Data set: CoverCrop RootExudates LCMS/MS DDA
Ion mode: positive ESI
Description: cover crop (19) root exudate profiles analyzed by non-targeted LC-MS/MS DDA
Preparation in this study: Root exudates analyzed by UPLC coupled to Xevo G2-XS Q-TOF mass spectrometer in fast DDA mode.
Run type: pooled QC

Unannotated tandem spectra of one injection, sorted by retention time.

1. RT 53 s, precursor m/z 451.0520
434.206; 939
259.029; 2915
259.015; 9999
253.002; 738
244.153; 2280
237.029; 654
233.092; 536
226.144; 1442
178.120; 687
127.042; 553

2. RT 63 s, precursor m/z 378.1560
280.093; 996
279.108; 3974
279.094; 9999
201.050; 882
184.099; 1109
162.085; 792
118.097; 1200
118.091; 2195
118.081; 789
100.116; 882

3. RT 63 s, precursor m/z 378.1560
279.097; 9999
279.088; 2915
259.018; 883
243.095; 707
219.011; 2267
215.936; 3003
188.068; 913
156.067; 707
118.085; 7802
101.107; 736

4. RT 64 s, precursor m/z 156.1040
111.045; 9999
109.038; 580
85.028; 494
83.051; 627
82.986; 466
82.978; 371
81.070; 1246
72.087; 418
58.067; 2419
58.064; 803

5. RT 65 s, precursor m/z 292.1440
215.086; 812
201.047; 812
193.096; 915
181.118; 791
160.056; 1124
107.968; 832
100.120; 4982
100.112; 9999
96.043; 853
83.084; 2120

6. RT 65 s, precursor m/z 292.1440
112.111; 789
101.123; 757
100.975; 676
100.113; 9999
98.093; 709
91.057; 676
84.098; 853
83.090; 2040
83.085; 1913
81.069; 1111

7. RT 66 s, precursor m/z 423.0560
329.029; 1361
262.164; 732
244.159; 1059
232.024; 973
231.016; 9999
213.008; 5009
187.031; 758
187.021; 871
154.967; 2040
110.975; 964

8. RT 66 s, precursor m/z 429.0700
309.991; 436
251.093; 426
237.038; 9999
237.027; 5205
236.995; 300
219.026; 3103
217.038; 348
160.982; 591
129.099; 329
100.117; 1036

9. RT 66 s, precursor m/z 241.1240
213.159; 1635
196.100; 9999
168.100; 836
144.115; 873
139.045; 799
135.086; 855
128.110; 6542
127.070; 1282
95.053; 873
84.083; 1876

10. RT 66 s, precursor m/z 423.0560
406.211; 853
262.165; 622
244.154; 1481
232.018; 992
231.019; 9999
226.144; 529
213.006; 2295
187.036; 532
187.026; 1180
154.966; 1852

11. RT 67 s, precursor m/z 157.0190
113.084; 402
112.046; 2844
111.052; 1527
111.044; 9999
110.978; 611
85.028; 1028
83.019; 679
83.013; 745
82.981; 611
81.070; 357

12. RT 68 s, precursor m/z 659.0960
613.962; 608
544.919; 787
468.887; 626
468.047; 2074
467.046; 9999
466.997; 393
450.948; 697
387.009; 411
361.926; 429
274.994; 1483

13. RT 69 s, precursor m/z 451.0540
274.989; 1201
262.168; 1753
259.033; 1521
259.015; 9999
244.166; 1432
244.152; 2507
237.037; 2123
215.055; 889
182.965; 997
138.982; 1141

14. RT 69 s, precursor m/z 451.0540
433.058; 483
262.164; 630
260.016; 1340
259.015; 9999
244.165; 1565
244.155; 4541
241.013; 793
237.036; 936
219.026; 443
200.971; 463

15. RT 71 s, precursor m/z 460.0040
411.178; 518
355.997; 647
322.985; 728
274.124; 987
268.973; 9999
224.986; 712
215.056; 5434
210.943; 1230
180.991; 1068
100.107; 696

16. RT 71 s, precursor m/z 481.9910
467.037; 917
463.991; 1658
406.961; 917
378.976; 917
308.968; 976
307.958; 1184
290.959; 9999
259.998; 1095
204.927; 770
174.991; 1184

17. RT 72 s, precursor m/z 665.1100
569.627; 915
474.123; 915
474.056; 1788
473.066; 9999
473.042; 2893
453.050; 1650
447.042; 1115
397.002; 1000
280.997; 1172
214.087; 1172

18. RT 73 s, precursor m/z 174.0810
156.147; 1008
111.047; 967
110.100; 1182
110.095; 1341
87.051; 931
85.027; 884
82.075; 905
81.072; 9999
80.064; 987
79.053; 3105

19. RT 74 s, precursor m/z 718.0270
718.033; 1089
671.993; 765
583.930; 1442
558.987; 942
545.966; 1207
527.002; 1795
526.978; 1683
525.996; 1594
525.969; 9999
407.976; 882

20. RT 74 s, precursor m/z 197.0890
139.083; 1821
139.072; 9999
138.052; 1538
127.076; 2536
123.083; 1188
122.093; 1025
115.947; 1700
110.985; 1727
95.014; 1080
94.065; 1025

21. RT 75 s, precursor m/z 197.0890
182.114; 1026
179.130; 1214
140.075; 1134
140.067; 1433
139.074; 9999
110.999; 1080
97.053; 1809
96.085; 1106
85.051; 1323
70.064; 1457

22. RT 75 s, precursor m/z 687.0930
496.053; 1297
496.032; 730
495.047; 9999
476.034; 649
475.010; 649
400.984; 649
367.939; 1000
337.024; 811
316.237; 622
205.107; 568

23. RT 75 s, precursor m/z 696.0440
696.044; 1058
677.977; 635
621.038; 1507
506.471; 793
505.014; 1676
504.990; 4599
503.990; 9999
480.999; 608
404.116; 582
237.034; 741

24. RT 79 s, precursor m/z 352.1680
335.191; 1369
334.200; 3591
334.185; 9999
219.021; 1369
198.087; 1620
198.078; 1423
128.077; 1289
112.116; 1343
100.116; 1611
97.030; 2417

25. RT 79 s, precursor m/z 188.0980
125.114; 699
124.129; 2215
124.110; 1953
100.075; 699
95.004; 1078
82.079; 1050
81.071; 9999
79.055; 5795
77.038; 1268
65.041; 1078

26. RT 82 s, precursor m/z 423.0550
329.022; 490
244.153; 604
232.023; 450
231.018; 9999
213.010; 2671
187.028; 1161
154.971; 791
154.963; 812
115.007; 347
110.977; 438

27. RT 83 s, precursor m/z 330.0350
254.078; 757
200.126; 606
186.078; 682
172.133; 783
172.103; 657
154.976; 833
136.062; 9999
100.112; 1288
98.065; 682
94.035; 631

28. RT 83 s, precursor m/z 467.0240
449.037; 1128
408.104; 370
391.019; 414
390.994; 1024
372.979; 347
346.999; 709
292.995; 352
275.988; 493
274.986; 9999
253.006; 738

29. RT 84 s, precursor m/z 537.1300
421.046; 1969
420.040; 1800
420.027; 1714
376.051; 2368
246.995; 9999
246.981; 2386
245.979; 6225
202.999; 2983
201.994; 7665
100.113; 1855

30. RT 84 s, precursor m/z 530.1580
431.094; 1682
431.074; 1771
414.063; 1948
413.072; 9999
413.048; 2176
337.012; 1800
323.042; 2242
287.186; 2007
215.056; 6728
100.115; 1310
